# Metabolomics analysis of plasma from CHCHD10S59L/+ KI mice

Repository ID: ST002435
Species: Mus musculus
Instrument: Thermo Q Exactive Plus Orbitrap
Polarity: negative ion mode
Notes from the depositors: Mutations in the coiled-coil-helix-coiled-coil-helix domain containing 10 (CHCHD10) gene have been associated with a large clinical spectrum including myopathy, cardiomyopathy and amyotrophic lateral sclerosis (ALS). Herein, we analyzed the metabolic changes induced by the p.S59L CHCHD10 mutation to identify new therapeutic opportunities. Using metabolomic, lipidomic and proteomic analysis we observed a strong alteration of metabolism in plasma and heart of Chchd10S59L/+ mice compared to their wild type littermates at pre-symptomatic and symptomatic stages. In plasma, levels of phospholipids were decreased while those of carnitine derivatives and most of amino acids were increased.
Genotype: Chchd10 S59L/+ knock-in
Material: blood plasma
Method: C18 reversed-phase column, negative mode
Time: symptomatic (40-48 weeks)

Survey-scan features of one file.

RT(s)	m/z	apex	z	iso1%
444	131.070	1.2e6	1	7
444	118.926	3.2e5	-	-
444	199.058	2.8e5	-	-
444	275.994	2.2e5	-	-
445	146.960	3.6e5	-	-
448	252.979	3.3e5	-	-
448	118.926	3.0e5	-	-
448	332.126	2.6e5	1	18
448	317.092	2.2e5	-	-
449	232.000	3.2e5	-	-
449	232.993	1.8e5	-	-
449	170.082	5.5e5	1	10
450	246.992	5.9e5	1	10
451	118.926	2.9e5	-	-
451	203.056	2.0e5	-	-
452	118.926	2.8e5	-	-
452	202.018	2.5e5	-	-
453	456.272	2.6e5	1	23
453	151.039	2.1e5	-	-
453	243.135	3.8e5	1	15
453	202.108	1.8e5	-	-
454	107.049	2.7e5	-	-
455	118.926	2.8e5	-	-
455	130.086	2.3e5	-	-
457	285.135	1.8e5	-	-
457	331.140	2.5e5	-	-
458	328.989	2.5e5	-	-
458	208.065	1.9e5	-	-
458	200.986	2.1e5	-	-
459	146.960	3.6e5	-	-
460	119.034	5.0e5	-	-
460	231.992	3.4e5	-	-
461	295.140	3.5e5	1	13
461	118.926	3.2e5	-	-
462	144.923	9.9e5	-	-
462	216.124	2.7e5	-	-
462	146.960	3.4e5	-	-
462	235.072	3.2e5	1	12
463	181.047	5.0e5	-	-
463	118.926	2.8e5	-	-
464	401.203	4.1e5	1	19
464	113.925	5.5e5	-	-
465	188.092	1.1e6	1	9
465	186.113	4.3e5	1	13
465	136.871	3.2e5	-	-
465	118.926	2.8e5	-	-
466	395.060	2.9e5	1	18
466	260.054	9.1e5	1	14
466	74.023	2.6e5	-	-
466	178.977	1.8e5	-	-
467	244.119	4.6e5	-	-
468	230.997	4.1e5	1	10
468	171.066	1.9e5	-	-
469	233.103	2.6e5	-	-
470	222.026	9.6e5	1	8
470	212.093	2.3e5	-	-
470	258.135	7.7e5	1	15
471	118.926	3.1e5	-	-
471	261.008	3.5e5	-	-
472	412.175	4.4e5	1	22
474	226.069	2.7e5	-	-
474	93.033	6.8e5	1	11
474	118.926	2.8e5	-	-
474	174.995	4.0e5	-	-
474	358.055	2.3e5	1	19
475	250.072	2.7e5	-	-
475	144.922	1.0e6	-	-
475	240.979	8.2e5	1	8
475	119.034	5.2e5	-	-
475	118.926	3.2e5	-	-
475	308.967	2.1e5	-	-
475	173.990	4.2e5	-	-
475	368.972	3.2e5	1	18
476	226.108	1.1e6	1	12
476	290.035	2.8e5	1	18
476	302.950	2.4e5	-	-
476	257.969	1.8e5	-	-
477	165.019	3.9e5	-	-
477	442.185	2.0e5	1	25
477	319.113	3.5e5	1	20
478	135.044	3.7e5	1	9
478	309.108	2.6e5	1	13
478	474.212	2.5e5	1	21
479	118.926	2.9e5	-	-
479	170.082	5.4e5	1	7
479	203.092	3.8e5	-	-
480	283.083	6.5e5	1	18
480	213.077	2.3e5	-	-
481	260.151	2.0e5	1	17
481	199.058	4.6e5	-	-
481	185.081	4.4e5	-	-
481	190.050	6.6e5	1	12
482	172.097	1.8e5	-	-
483	99.925	9.4e5	-	-
483	114.933	5.3e5	-	-
483	233.103	4.3e5	-	-
483	250.112	3.7e5	-	-
483	287.162	1.2e6	1	14
484	144.922	1.0e6	-	-
484	223.181	7.0e5	-	-
484	281.147	1.8e5	-	-
484	79.956	1.8e5	-	-
485	258.135	9.3e5	1	15
485	118.926	3.4e5	-	-
485	266.128	3.1e5	1	14
485	170.118	2.3e5	-	-
486	282.141	4.5e5	1	15
486	187.051	2.4e5	-	-
486	444.201	4.3e5	1	20
486	144.923	1.1e6	-	-
486	149.024	5.2e5	-	-
486	79.956	2.5e5	-	-
487	226.069	5.6e5	1	8
487	165.055	5.4e5	1	9
487	457.177	2.0e5	1	21
487	164.071	2.0e5	-	-
488	231.077	5.6e5	1	12
488	61.987	3.5e5	-	-
488	118.926	2.8e5	-	-
488	214.006	2.6e5	-	-
489	110.975	1.1e6	-	-
489	194.045	2.2e5	-	-
489	255.099	2.0e5	-	-
489	280.994	1.8e5	1	16
489	249.088	4.7e5	-	-
490	341.961	2.3e5	-	-
490	79.956	3.3e5	-	-
490	215.001	1.8e5	-	-
491	211.918	2.1e5	-	-
491	269.961	1.8e5	-	-
491	79.956	2.8e5	-	-
491	210.994	2.4e5	-	-
491	347.978	2.3e5	1	17
491	361.118	1.9e5	1	21
492	215.092	2.6e5	-	-
492	118.926	3.3e5	-	-
492	287.125	1.8e5	-	-
493	216.124	1.2e6	1	11
494	255.088	5.3e5	1	16
494	339.166	2.9e5	1	20
494	146.960	4.3e5	-	-
494	192.928	2.1e5	-	-
495	338.089	5.5e5	1	18
495	228.124	3.8e5	1	11
496	261.008	6.2e5	1	10
496	163.039	3.7e5	-	-
496	295.130	3.7e5	1	18
496	228.034	4.0e5	1	13
497	214.108	6.5e5	1	12
497	361.106	2.2e5	1	16
497	174.055	2.6e5	-	-
497	238.076	2.4e5	-	-
498	257.151	3.7e5	1	14
498	456.272	2.7e5	1	29
498	258.135	2.3e5	1	14
500	188.035	1.7e5	-	-
501	90.932	2.1e5	-	-
502	377.095	2.8e5	1	15
502	240.085	2.2e5	-	-
502	363.120	7.4e5	1	21
502	198.113	4.9e5	1	13
502	247.028	4.9e5	1	12
502	130.086	1.8e5	-	-
502	118.926	3.0e5	-	-
503	228.124	2.2e5	-	-
503	398.102	2.6e5	1	27
504	129.055	8.4e5	-	-
504	165.055	2.4e5	1	13
505	431.193	1.8e5	1	27
506	315.049	5.4e5	1	15
506	283.083	6.9e5	1	16
506	186.077	1.8e5	1	13
506	163.039	3.3e5	1	14
507	818.855	9.6e5	2	78
507	138.019	8.6e5	1	7
507	829.846	2.0e5	2	74
507	185.081	2.4e5	-	-
508	396.124	5.0e5	1	22
508	215.092	3.9e5	-	-
509	215.002	8.5e5	-	-
509	495.120	3.1e5	1	26
509	215.103	2.6e5	-	-
509	310.932	2.2e5	-	-
510	237.086	1.8e5	-	-
510	158.978	3.6e5	-	-
511	157.011	2.6e5	-	-
511	144.923	1.1e6	-	-
511	119.034	4.6e5	-	-
511	132.922	3.9e5	-	-
511	203.092	6.1e5	-	-
512	260.054	6.4e5	1	14
512	245.013	4.0e5	1	11
512	175.959	1.9e5	-	-
512	118.926	3.2e5	-	-
513	119.034	4.5e5	-	-
513	225.113	2.6e5	1	14
513	426.191	4.2e5	1	19
513	170.081	2.0e5	-	-
513	308.073	1.9e5	-	-
513	247.119	1.9e5	-	-
